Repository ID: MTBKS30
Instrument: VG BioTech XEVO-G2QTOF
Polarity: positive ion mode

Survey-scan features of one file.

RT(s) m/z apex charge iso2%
802 154.964 3.6e2 - -
802 258.886 4.5e2 - -
802 145.931 3.9e2 - -
802 158.009 3.5e2 - -
803 89.510 3.6e2 - -
803 97.970 6.9e2 - -
803 169.980 4.9e2 - -
803 143.964 4.9e2 - -
804 97.967 5.7e2 - -
804 156.967 4.8e2 - -
804 169.977 5.0e2 - -
804 117.934 4.4e2 - -
804 163.940 4.1e2 - -
804 159.967 8.5e2 - -
805 154.989 3.4e2 - -
805 154.969 4.3e2 - -
805 145.932 3.9e2 - -
806 154.992 4.5e2 - -
806 171.995 5.6e2 - -
806 143.959 7.2e2 - -
806 142.965 4.7e2 - -
807 171.991 4.9e2 - -
807 202.954 4.1e2 - -
807 117.934 3.8e2 - -
808 154.989 4.0e2 - -
808 139.964 5.6e2 - -
808 158.003 3.7e2 - -
808 111.020 3.5e2 - -
808 96.962 4.3e2 - -
809 145.930 4.6e2 - -
809 142.958 3.5e2 - -
809 184.984 4.8e2 - -
809 139.964 6.8e2 - -
810 169.979 3.9e2 - -
810 241.885 3.7e2 - -
810 145.934 3.4e2 - -
811 142.962 6.3e2 - -
812 163.937 4.9e2 - -
812 158.003 4.0e2 - -
812 146.936 4.6e2 - -
813 107.950 4.7e2 - -
813 163.941 8.9e2 - -
813 184.984 4.3e2 - -
813 258.887 3.5e2 - -
814 136.953 4.6e2 - -
814 146.940 3.7e2 - -
814 96.961 3.6e2 - -
815 139.962 6.9e2 - -
815 139.964 6.8e2 - -
815 158.002 4.0e2 - -
815 107.950 4.3e2 - -
816 107.949 4.4e2 - -
816 182.962 3.5e2 - -
816 184.987 5.1e2 - -
816 146.937 4.4e2 - -
816 142.961 6.8e2 - -
817 139.966 4.5e2 - -
817 145.953 3.7e2 - -
818 136.952 3.7e2 - -
818 145.930 4.7e2 - -
818 97.969 5.9e2 - -
819 117.935 5.7e2 - -
820 143.959 8.1e2 - -
820 139.963 6.7e2 - -
822 117.934 5.2e2 - -
822 164.948 3.6e2 - -
823 184.986 4.5e2 - -
823 145.930 4.8e2 - -
824 161.973 3.5e2 - -
824 142.965 3.6e2 - -
824 97.971 5.1e2 - -
824 164.948 4.2e2 - -
825 146.938 6.8e2 - -
825 107.948 4.2e2 - -
827 143.959 7.5e2 - -
828 154.968 3.4e2 - -
828 139.964 6.7e2 - -
828 145.932 4.4e2 - -
828 184.990 3.6e2 - -
828 100.932 3.6e2 - -
829 145.933 4.8e2 - -
829 182.964 3.5e2 - -
829 187.964 3.8e2 - -
829 107.951 3.8e2 - -
830 139.962 5.6e2 - -
832 142.961 7.1e2 - -
832 184.987 3.6e2 - -
834 159.971 7.9e2 - -
834 164.947 3.8e2 - -
835 184.987 3.7e2 1 22
835 164.950 4.0e2 - -
836 139.964 6.8e2 - -
836 146.935 5.4e2 - -
836 164.945 4.3e2 - -
836 107.949 3.4e2 - -
836 128.948 5.1e2 1 -
837 184.985 3.6e2 - -
837 136.954 6.5e2 - -
837 163.938 3.6e2 - -
838 182.961 3.4e2 - -
838 146.935 4.5e2 - -
838 145.930 5.4e2 - -
839 158.003 3.4e2 - -
840 142.963 4.9e2 - -
840 97.970 5.4e2 - -
841 184.987 4.4e2 - -
841 164.948 3.5e2 - -
843 128.954 6.5e2 - -
843 184.985 3.4e2 - -
845 164.951 4.0e2 - -
845 143.960 7.1e2 - -
845 145.932 5.3e2 - -
846 146.939 5.3e2 - -
846 107.951 5.2e2 - -
847 186.964 3.8e2 - -
847 163.941 9.3e2 - -
848 136.954 5.0e2 - -
848 142.963 4.6e2 - -
849 136.954 4.2e2 - -
849 107.949 3.8e2 - -
849 143.956 4.9e2 - -
849 159.974 4.8e2 - -
849 184.987 4.0e2 - -
849 97.969 3.8e2 1 -
850 182.986 7.3e2 - -
850 143.960 5.9e2 - -
851 117.938 3.7e2 - -
851 143.959 5.7e2 - -
851 159.971 6.7e2 - -
851 107.952 5.1e2 - -
851 142.960 4.7e2 - -
852 159.967 7.2e2 - -
852 97.972 4.5e2 - -
853 145.930 5.6e2 - -
853 142.962 5.6e2 - -
854 136.953 3.8e2 - -
854 182.986 7.0e2 - -
855 163.945 4.6e2 - -
855 113.962 7.7e2 - -
856 145.926 3.5e2 - -
856 142.962 3.9e2 - -
856 97.969 5.3e2 - -
857 159.971 5.8e2 - -
857 184.985 4.4e2 - -
858 159.964 4.7e2 - -
858 136.953 4.1e2 - -
858 139.961 3.5e2 - -
859 146.938 4.2e2 - -
859 143.959 6.2e2 1 26
860 117.931 3.8e2 - -
860 136.953 3.5e2 - -
860 159.968 6.3e2 - -
860 143.963 3.7e2 - -
861 136.951 3.6e2 - -
861 182.984 6.3e2 - -
861 145.930 5.7e2 - -
862 107.951 5.1e2 - -
862 145.931 6.0e2 - -
864 136.954 4.0e2 - -
865 117.935 6.8e2 - -
865 142.961 4.0e2 - -
866 146.938 3.4e2 - -
866 159.970 5.4e2 - -
866 159.966 6.2e2 - -
866 143.959 6.0e2 - -
866 184.988 3.5e2 - -
867 145.929 6.5e2 - -
867 156.965 3.6e2 - -
868 97.967 3.5e2 - -
868 145.930 5.9e2 - -
868 118.943 9.6e2 - -
870 159.967 5.9e2 - -
871 159.967 6.4e2 - -
871 145.928 5.7e2 - -
873 97.969 5.2e2 - -
874 142.963 4.2e2 - -
874 184.985 3.7e2 - -
874 146.936 3.6e2 - -
875 182.986 6.6e2 - -
875 139.964 4.0e2 - -
876 163.938 5.9e2 - -
876 159.968 6.3e2 - -
877 143.959 7.2e2 - -
878 182.983 4.7e2 - -
878 96.962 4.1e2 - -
879 97.969 3.5e2 - -
879 117.932 5.0e2 - -
879 145.932 4.8e2 - -
879 182.982 4.1e2 1 -
880 159.967 6.3e2 - -
881 143.960 7.1e2 - -
881 182.986 6.1e2 - -
882 159.969 5.9e2 - -
882 142.963 3.9e2 - -
882 145.929 5.6e2 - -
883 182.984 4.2e2 - -
883 142.959 3.6e2 - -
884 96.960 3.4e2 - -
884 143.957 4.6e2 - -
885 145.928 4.7e2 - -
885 159.968 6.0e2 - -
885 139.963 5.1e2 - -
885 184.986 3.5e2 - -
886 117.935 5.8e2 - -
888 159.967 5.9e2 - -
888 107.952 4.5e2 - -
888 97.969 4.3e2 - -
889 145.930 5.2e2 - -
890 117.936 6.5e2 - -
890 182.986 4.9e2 1 -
890 142.962 3.6e2 - -
893 159.969 6.1e2 - -
894 139.963 4.0e2 - -
895 159.969 6.7e2 - -
896 159.967 5.8e2 - -
896 182.984 4.3e2 - -
898 139.964 3.7e2 - -
899 182.987 4.8e2 - -
899 158.003 3.6e2 - -
899 182.984 3.5e2 - -
